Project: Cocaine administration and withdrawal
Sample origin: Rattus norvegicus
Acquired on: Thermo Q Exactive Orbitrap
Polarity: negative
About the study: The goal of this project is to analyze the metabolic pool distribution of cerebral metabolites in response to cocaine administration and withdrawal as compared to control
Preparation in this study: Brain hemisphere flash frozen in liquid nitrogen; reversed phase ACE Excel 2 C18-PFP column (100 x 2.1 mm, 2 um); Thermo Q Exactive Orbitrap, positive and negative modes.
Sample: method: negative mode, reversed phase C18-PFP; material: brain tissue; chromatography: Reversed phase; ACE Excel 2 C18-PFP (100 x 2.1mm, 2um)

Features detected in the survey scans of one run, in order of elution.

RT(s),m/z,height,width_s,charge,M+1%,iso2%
189,619.3,4.4e4,3,1,38,17
189,507.0,4.3e4,2,1,33,-
189,528.3,1.6e5,2,1,27,8
197,337.1,1.3e5,2,1,20,4
207,952.2,7.5e4,3,1,39,6
208,895.0,2.3e5,2,1,46,-
208,850.6,8.8e4,2,1,41,6
208,596.6,6.8e4,2,-,-,-
208,936.6,5.2e4,3,1,56,-
208,951.9,4.8e4,4,1,61,-
209,329.3,4.4e4,2,1,16,-
211,964.4,4.4e4,3,-,-,-
212,723.3,1.4e5,2,1,11,-
212,578.5,4.4e4,2,-,-,-
213,774.1,9.4e4,2,-,-,-
215,748.1,6.7e4,2,-,-,-
216,798.9,7.8e4,3,-,-,-
216,638.9,4.8e4,2,-,-,-
217,451.4,1.4e5,2,1,24,4
217,513.1,1.0e5,2,1,34,7
221,915.8,4.1e4,5,1,33,-
222,933.8,4.4e4,2,1,31,-
225,257.2,4.8e4,2,1,16,4
226,997.8,4.7e4,4,1,44,14
229,614.9,8.1e4,2,-,-,-
229,869.5,6.5e4,3,1,51,21
230,457.2,7.6e4,2,1,30,11
230,665.7,5.4e4,2,-,-,-
235,596.9,1.1e5,2,1,10,-
235,796.1,8.5e4,2,1,14,-
235,647.6,4.0e4,2,-,-,-
237,680.2,6.1e4,2,-,-,-
245,158.2,2.5e6,2,1,9,1
245,157.3,5.1e5,2,-,-,-
245,156.3,9.4e4,2,-,-,-
247,487.3,9.5e5,2,1,29,6
247,243.3,2.9e5,2,1,4,-
247,509.3,1.3e5,2,1,26,8
247,975.4,1.1e5,2,1,57,22
247,997.4,6.3e4,2,1,65,21
247,444.3,4.8e4,2,1,34,-
248,283.2,1.7e5,2,1,18,3
251,444.3,1.3e5,2,1,27,7
251,393.2,4.3e4,2,1,19,14
253,446.3,4.7e4,2,1,26,5
255,414.4,4.4e4,3,1,31,-
256,804.1,6.1e4,1,-,-,-
264,285.2,4.2e5,2,1,16,2
264,142.1,4.9e4,2,-,-,-
267,471.3,9.6e4,2,1,23,6
267,444.3,6.9e4,2,1,32,9
267,309.2,6.2e4,2,1,24,17
271,493.3,5.4e4,2,1,28,9
271,471.3,1.5e5,2,1,31,6
271,235.2,4.1e4,2,-,-,-
272,333.2,2.2e5,2,1,26,5
276,157.1,6.2e4,2,1,13,-
277,335.2,7.0e4,2,1,20,17
278,239.1,5.9e4,2,1,19,-
279,293.1,5.8e5,2,1,19,3
279,377.0,4.7e4,2,1,36,-
280,311.3,8.6e5,2,1,19,3
280,155.2,9.0e4,2,-,-,-
280,333.3,8.5e4,2,1,16,-
281,243.2,1.8e5,2,1,16,3
282,305.1,7.2e4,2,1,23,-
283,335.2,4.9e4,2,1,22,-
284,422.3,4.5e4,2,1,29,-
288,380.0,1.1e5,2,-,-,-
288,382.0,7.4e4,2,1,25,19
289,422.3,9.2e4,2,1,32,10
292,313.2,4.1e5,2,1,20,2
292,156.2,5.6e4,1,-,-,-
292,277.2,5.4e4,2,1,22,-
293,361.3,7.0e4,2,1,21,-
294,397.3,4.6e4,2,1,27,-
294,190.2,6.6e6,2,1,10,1
294,189.3,1.3e6,2,-,-,-
294,241.2,6.7e5,2,1,16,3
294,188.4,1.4e5,2,-,-,-
295,215.1,9.8e4,2,1,14,-
296,171.1,5.6e4,2,1,15,-
297,422.3,7.9e4,2,1,31,13
299,514.4,1.2e5,2,1,33,8
299,497.2,4.0e4,3,1,33,23
300,379.3,1.0e6,2,1,18,6
300,243.2,2.1e5,2,-,-,-
301,241.2,2.9e5,2,1,17,-
301,407.3,8.6e5,2,1,27,4
301,837.6,1.3e5,1,1,50,15
301,491.0,1.0e5,3,1,20,6
301,815.4,9.0e4,2,1,54,-
301,491.1,6.9e4,3,1,29,9
302,279.2,4.3e4,2,1,22,-
302,223.2,7.9e4,2,1,18,-
303,243.2,1.6e6,1,1,15,1
304,221.1,1.7e6,2,1,15,-
304,269.2,2.4e5,3,1,21,-
304,267.1,6.0e4,2,1,28,-
304,316.2,4.2e4,2,-,-,-
305,277.1,4.9e5,2,1,20,-
305,197.2,1.3e5,2,1,18,-
305,255.2,1.1e5,2,1,21,-
305,317.3,6.7e4,2,1,24,-
305,327.2,5.2e4,4,1,27,-
305,194.1,4.6e4,2,-,-,-
306,249.1,2.2e5,2,1,19,-
307,271.3,5.4e5,3,1,18,3
308,241.2,2.0e5,2,1,18,-
308,659.3,8.5e4,2,1,33,-
308,681.2,5.6e4,2,1,30,-
308,317.1,2.7e5,2,1,25,-
308,295.3,1.6e5,3,1,19,-
308,635.2,4.6e5,2,1,29,5
308,657.3,1.8e5,2,1,31,-
309,304.3,4.8e4,2,-,-,-
309,267.2,4.5e4,2,-,-,-
310,223.1,1.8e6,2,1,15,-
310,391.3,1.2e5,2,1,32,11
310,247.1,8.8e6,2,1,16,2
310,211.2,2.3e5,2,1,13,-
310,494.7,1.3e5,2,1,33,-
310,363.2,1.1e5,2,1,22,13
310,292.9,7.7e4,2,-,-,-
310,199.2,1.1e6,2,1,12,2
310,661.3,3.3e5,2,1,24,-
311,683.3,1.1e5,2,1,29,10
311,330.2,5.0e4,2,-,-,-
311,285.3,6.3e4,2,-,-,-
312,445.2,7.8e4,2,1,32,15
312,397.2,6.4e4,2,-,-,-
313,265.2,7.3e4,2,-,-,-
313,261.2,4.1e4,2,-,-,-
314,225.2,5.4e6,2,1,14,2
314,297.2,4.7e5,2,1,22,-
314,286.1,8.4e4,2,1,33,-
314,271.0,6.6e4,2,-,-,-
314,381.0,4.2e4,2,-,-,-
314,498.8,2.4e5,2,-,-,-
314,273.1,1.1e5,2,1,24,-
314,237.2,8.8e4,2,1,20,-
314,474.9,6.3e4,2,1,42,-
314,441.2,5.7e4,2,1,22,20
315,249.2,1.2e7,2,1,16,2
315,294.9,1.2e5,1,1,18,-
315,501.2,4.0e4,2,1,36,24
315,213.2,1.3e7,2,1,13,1
315,299.3,1.5e6,2,1,22,4
315,258.9,9.1e4,2,1,17,-
315,591.4,9.0e4,2,1,52,-
315,463.2,7.5e4,2,-,-,-
315,293.2,5.3e4,1,-,-,-
315,385.0,5.2e4,2,-,-,-
315,698.3,5.0e4,2,-,-,-
316,275.2,2.9e6,2,1,19,3
316,399.1,1.1e5,2,1,27,-
316,263.2,5.3e4,2,-,-,-
316,233.2,5.1e4,2,-,-,-
317,872.7,4.8e4,3,-,-,-
317,889.6,4.2e4,3,-,-,-
317,395.0,4.0e4,3,1,30,-
317,311.2,5.7e5,2,1,24,7
317,394.8,4.5e4,3,1,27,-
317,251.2,2.7e6,2,1,18,-
317,239.2,9.6e5,2,1,16,-
317,291.2,5.6e4,2,1,23,-
317,296.9,5.2e4,2,-,-,-
318,617.3,6.8e5,2,1,30,-
318,518.2,5.3e4,2,-,-,-
318,254.4,2.5e6,1,1,17,-
318,593.3,7.6e5,1,1,28,-
318,887.1,1.4e5,6,1,58,-
319,227.2,8.6e6,2,1,16,2
319,504.7,1.6e5,1,-,-,-
319,346.6,1.6e5,2,-,-,-
319,273.1,9.0e4,2,-,-,-
319,455.0,8.8e4,1,1,36,-
319,648.8,4.0e4,2,-,-,-
319,301.2,2.6e7,2,1,21,3
319,277.3,1.6e7,2,1,19,2
319,602.7,1.4e6,2,1,42,6
319,569.3,6.3e5,2,1,35,11
319,554.9,3.8e5,2,1,31,-
319,811.1,6.7e4,2,-,-,-
319,645.8,5.5e4,2,-,-,-
319,893.2,5.5e4,3,-,-,-
319,632.6,4.7e4,2,-,-,-
320,265.2,2.2e5,1,1,31,-
320,553.6,6.5e4,4,-,-,-
320,325.2,7.3e5,2,1,21,-
320,529.4,1.1e5,2,-,-,-
320,861.9,4.7e4,3,-,-,-
320,585.4,4.7e4,2,-,-,-
320,253.2,7.7e7,2,1,16,2
320,506.9,9.7e6,2,1,25,5
320,298.9,1.0e6,2,1,24,-
320,505.3,2.4e5,4,-,-,-
320,848.3,6.6e4,2,-,-,-
320,939.1,6.3e4,4,1,61,-
320,337.1,4.6e4,2,-,-,-
